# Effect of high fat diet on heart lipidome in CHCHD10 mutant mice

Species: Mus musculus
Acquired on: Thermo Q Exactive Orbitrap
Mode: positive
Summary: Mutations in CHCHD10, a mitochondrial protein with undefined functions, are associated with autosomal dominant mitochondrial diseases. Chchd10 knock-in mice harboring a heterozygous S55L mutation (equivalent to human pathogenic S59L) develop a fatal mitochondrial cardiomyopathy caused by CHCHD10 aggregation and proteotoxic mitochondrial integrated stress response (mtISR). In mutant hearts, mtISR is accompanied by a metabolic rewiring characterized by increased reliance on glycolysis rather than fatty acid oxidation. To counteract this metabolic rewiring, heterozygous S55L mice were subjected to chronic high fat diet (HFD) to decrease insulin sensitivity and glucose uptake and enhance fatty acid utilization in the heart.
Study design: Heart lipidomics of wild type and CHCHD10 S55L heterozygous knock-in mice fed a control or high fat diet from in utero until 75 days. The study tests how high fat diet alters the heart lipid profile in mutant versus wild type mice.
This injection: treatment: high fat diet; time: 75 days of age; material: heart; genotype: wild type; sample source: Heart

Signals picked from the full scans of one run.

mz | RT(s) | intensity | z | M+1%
831.8033 | 1483 | 9.7e5 | - | -
870.7564 | 1483 | 9.6e5 | 1 | 60
591.5341 | 1483 | 8.2e5 | - | -
975.8207 | 1483 | 6.6e5 | - | -
810.7521 | 1483 | 6.3e5 | - | -
832.7746 | 1484 | 2.6e6 | 1 | 59
996.8918 | 1484 | 1.5e6 | - | -
921.7849 | 1485 | 1.9e6 | - | -
895.7696 | 1485 | 1.5e6 | - | -
975.7752 | 1485 | 1.2e6 | 1 | 80
920.7712 | 1485 | 1.0e6 | - | -
869.7550 | 1485 | 8.9e5 | - | -
838.7844 | 1486 | 6.5e6 | 1 | 58
968.8606 | 1486 | 3.7e6 | 1 | 79
1032.8918 | 1486 | 2.6e6 | 1 | 87
869.7941 | 1486 | 8.2e5 | - | -
788.6161 | 1486 | 7.1e5 | - | -
590.5587 | 1486 | 6.6e5 | - | -
941.7915 | 1486 | 6.3e5 | - | -
808.7749 | 1487 | 2.3e6 | 1 | 73
994.8738 | 1487 | 2.1e6 | 1 | 71
695.5736 | 1487 | 8.6e5 | - | -
936.8034 | 1489 | 7.1e6 | - | -
951.7751 | 1489 | 2.5e6 | 1 | 92
561.5236 | 1489 | 2.1e6 | 1 | 45
588.5427 | 1489 | 1.5e6 | - | -
843.7788 | 1489 | 1.4e6 | - | -
865.7632 | 1489 | 1.2e6 | - | -
664.4563 | 1489 | 8.7e5 | - | -
961.8190 | 1490 | 4.6e6 | 1 | 39
563.5395 | 1490 | 2.5e6 | 1 | 49
587.5392 | 1490 | 1.6e6 | - | -
589.5553 | 1490 | 1.6e6 | - | -
673.5912 | 1490 | 1.4e6 | 1 | 27
925.7606 | 1491 | 4.3e6 | 1 | 65
631.5653 | 1491 | 4.1e6 | 1 | 54
1026.9380 | 1491 | 2.2e6 | 1 | 72
537.5239 | 1491 | 1.3e6 | - | -
372.3190 | 1491 | 1.2e6 | - | -
863.8173 | 1491 | 1.0e6 | - | -
